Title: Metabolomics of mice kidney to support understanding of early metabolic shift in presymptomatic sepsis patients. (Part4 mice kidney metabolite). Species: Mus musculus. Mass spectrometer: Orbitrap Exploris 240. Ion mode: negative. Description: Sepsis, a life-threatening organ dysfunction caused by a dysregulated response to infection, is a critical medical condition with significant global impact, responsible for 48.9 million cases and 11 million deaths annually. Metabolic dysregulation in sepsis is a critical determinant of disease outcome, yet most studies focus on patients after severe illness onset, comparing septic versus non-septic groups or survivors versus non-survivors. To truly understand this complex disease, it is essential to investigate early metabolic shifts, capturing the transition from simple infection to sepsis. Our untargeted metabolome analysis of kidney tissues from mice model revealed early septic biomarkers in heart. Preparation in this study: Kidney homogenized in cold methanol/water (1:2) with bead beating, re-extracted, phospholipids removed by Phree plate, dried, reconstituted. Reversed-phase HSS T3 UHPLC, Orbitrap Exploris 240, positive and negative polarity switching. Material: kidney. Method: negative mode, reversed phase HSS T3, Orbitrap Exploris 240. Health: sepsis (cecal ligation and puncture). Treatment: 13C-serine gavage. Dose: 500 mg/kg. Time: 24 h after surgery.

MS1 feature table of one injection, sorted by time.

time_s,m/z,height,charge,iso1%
243,427.183,1.3e5,-,-
243,136.910,1.2e5,-,-
243,294.088,1.2e5,-,-
243,170.871,1.0e5,-,-
243,128.878,9.1e4,-,-
243,493.211,8.8e4,-,-
243,332.031,8.7e4,-,-
244,284.066,2.1e5,-,-
246,132.868,3.0e5,-,-
246,134.865,2.4e5,-,-
246,136.863,8.7e4,-,-
247,219.845,1.3e5,-,-
247,223.902,1.0e5,-,-
247,197.902,4.7e5,-,-
247,207.837,4.5e5,-,-
247,205.840,4.0e5,-,-
247,163.847,1.8e5,-,-
247,161.850,1.6e5,-,-
247,219.863,1.5e5,-,-
247,209.834,1.5e5,-,-
247,187.874,1.4e5,-,-
247,129.867,1.4e5,-,-
247,153.913,1.3e5,-,-
247,238.875,1.1e5,-,-
247,197.808,1.1e5,-,-
247,293.885,1.1e5,-,-
247,275.919,9.5e4,-,-
247,189.871,9.4e4,-,-
247,265.890,8.9e4,-,-
247,195.811,8.9e4,-,-
248,100.934,5.7e5,-,-
248,129.936,3.0e5,-,-
248,144.923,1.5e5,-,-
248,173.926,1.5e5,-,-
248,85.947,1.1e5,-,-
248,119.908,8.9e4,-,-
249,342.997,2.0e5,-,-
249,389.003,9.9e4,-,-
250,166.051,4.1e5,1,8
250,264.981,2.9e5,-,-
250,370.161,1.7e5,-,-
250,254.952,1.4e5,-,-
250,596.882,1.0e5,-,-
250,266.978,9.4e4,-,-
250,433.948,4.1e5,-,-
250,87.925,9.0e4,-,-
250,377.089,8.7e4,-,-
251,306.080,1.6e5,1,13
251,213.010,1.5e5,-,-
251,222.988,9.8e4,-,-
251,387.943,9.5e4,-,-
252,350.070,5.4e5,-,-
252,377.151,4.1e5,1,15
252,559.181,2.3e5,1,29
252,363.107,2.1e5,1,15
252,489.198,1.8e5,1,19
252,508.184,1.4e5,1,25
252,401.198,1.3e5,-,-
252,255.960,3.0e5,1,6
252,130.087,2.6e5,-,-
252,317.021,2.6e5,1,14
252,481.165,2.5e5,1,22
252,519.038,2.4e5,1,43
252,351.078,2.2e5,1,17
252,462.240,2.2e5,1,27
252,352.067,1.8e5,-,-
252,369.114,1.6e5,1,23
252,232.028,1.5e5,-,-
252,219.983,1.3e5,-,-
252,274.022,1.2e5,-,-
252,248.023,1.2e5,-,-
252,443.193,1.0e5,1,27
252,767.060,1.0e5,1,49
252,807.302,9.2e4,1,37
253,284.025,4.7e5,1,11
253,937.389,1.6e5,1,51
253,507.037,1.3e5,1,24
253,89.941,1.2e5,-,-
254,358.103,4.1e5,-,-
254,220.991,3.0e5,-,-
254,852.300,2.9e5,1,41
254,404.109,1.6e5,1,20
254,103.920,1.3e5,-,-
254,681.971,1.2e5,-,-
254,434.951,1.2e5,-,-
254,421.948,9.0e4,-,-
254,89.024,7.1e5,-,-
254,219.081,2.7e5,1,10
255,235.076,2.3e5,1,9
255,403.087,1.6e5,1,23
255,317.998,1.1e5,1,24
255,273.015,1.0e5,-,-
255,419.082,1.0e5,1,21
256,474.092,4.6e5,1,16
256,102.949,3.2e5,-,-
256,428.086,2.8e5,-,-
256,321.015,1.9e5,1,11
256,532.220,9.8e4,-,-
256,125.873,2.3e5,-,-
256,447.131,2.2e5,1,19
256,342.997,1.9e5,-,-
256,362.042,1.8e5,1,20
256,596.882,9.0e4,1,32
257,352.013,1.4e5,1,14
257,318.131,1.0e5,1,17
258,360.062,2.7e5,1,15
258,116.929,1.8e5,-,-
258,341.984,1.3e5,-,-
258,264.945,1.2e5,-,-
258,365.043,1.1e5,1,34
258,341.146,8.9e4,-,-
258,130.051,5.0e5,1,8
258,274.973,3.8e5,1,7
258,234.956,3.2e5,-,-
258,279.954,2.0e5,-,-
258,136.028,1.8e5,-,-
258,88.040,1.6e5,-,-
258,325.959,1.3e5,-,-
258,239.903,1.3e5,-,-
260,73.030,3.7e5,-,-
260,261.942,2.0e5,-,-
261,175.025,3.3e5,1,8
261,241.884,3.3e5,1,11
261,251.913,2.4e5,1,17
261,100.934,1.8e5,-,-
261,157.014,1.5e5,-,-
261,359.157,1.4e5,-,-
262,227.894,2.9e5,-,-
262,206.973,6.0e5,1,5
262,178.978,5.5e5,1,4
262,160.842,2.8e5,-,-
262,162.839,2.7e5,-,-
262,352.100,1.8e5,-,-
262,229.874,1.4e5,-,-
262,126.881,1.2e5,-,-
262,180.900,9.7e4,-,-
262,343.235,9.7e4,-,-
263,215.868,5.6e5,-,-
263,125.873,5.1e5,-,-
263,217.866,3.5e5,-,-
263,127.870,3.1e5,-,-
263,207.837,1.6e5,-,-
263,197.902,1.6e5,-,-
263,205.840,1.6e5,-,-
263,219.845,1.3e5,-,-
263,134.865,1.0e5,-,-
263,136.910,9.8e4,-,-
263,336.859,9.6e4,-,-
264,137.036,2.6e5,-,-
264,341.984,2.3e5,-,-
264,348.859,1.7e5,-,-
264,304.869,1.6e5,-,-
264,132.868,1.5e5,-,-
264,343.981,1.4e5,-,-
264,302.951,1.0e5,-,-
264,292.922,8.7e4,-,-
265,315.204,3.1e5,-,-
265,362.042,2.6e5,-,-
265,352.013,1.6e5,-,-
265,524.135,1.1e5,-,-
265,244.130,5.4e5,1,13
265,331.112,5.0e5,1,12
265,480.213,4.0e5,-,-
265,331.162,2.1e5,1,13
265,497.110,2.0e5,-,-
265,443.232,1.8e5,-,-
265,317.044,1.4e5,-,-
265,488.158,1.1e5,-,-
265,307.015,1.1e5,-,-
265,155.119,1.0e5,-,-
265,376.080,9.8e4,-,-
265,204.033,9.8e4,-,-
265,345.214,9.2e4,-,-
265,452.112,8.7e4,-,-
266,582.280,7.1e5,1,32
266,367.000,5.6e5,1,18
266,202.079,5.5e5,1,14
266,596.134,5.0e5,-,-
266,461.065,4.7e5,1,23
266,191.020,4.0e5,-,-
266,325.997,3.9e5,1,16
266,232.931,2.8e5,1,18
266,358.047,2.6e5,-,-
266,460.057,2.6e5,-,-
266,383.122,2.5e5,-,-
266,188.941,2.4e5,1,17
266,218.117,2.3e5,-,-
266,220.129,2.3e5,-,-
266,451.037,2.2e5,-,-
266,632.178,2.2e5,-,-
266,483.928,2.0e5,1,38
266,633.184,1.8e5,-,-
266,641.131,1.8e5,-,-
266,373.173,1.4e5,-,-
266,229.937,1.4e5,-,-
266,143.952,1.4e5,-,-
266,157.931,1.3e5,-,-
266,301.104,1.3e5,-,-
266,334.005,1.1e5,-,-
266,185.947,1.1e5,-,-
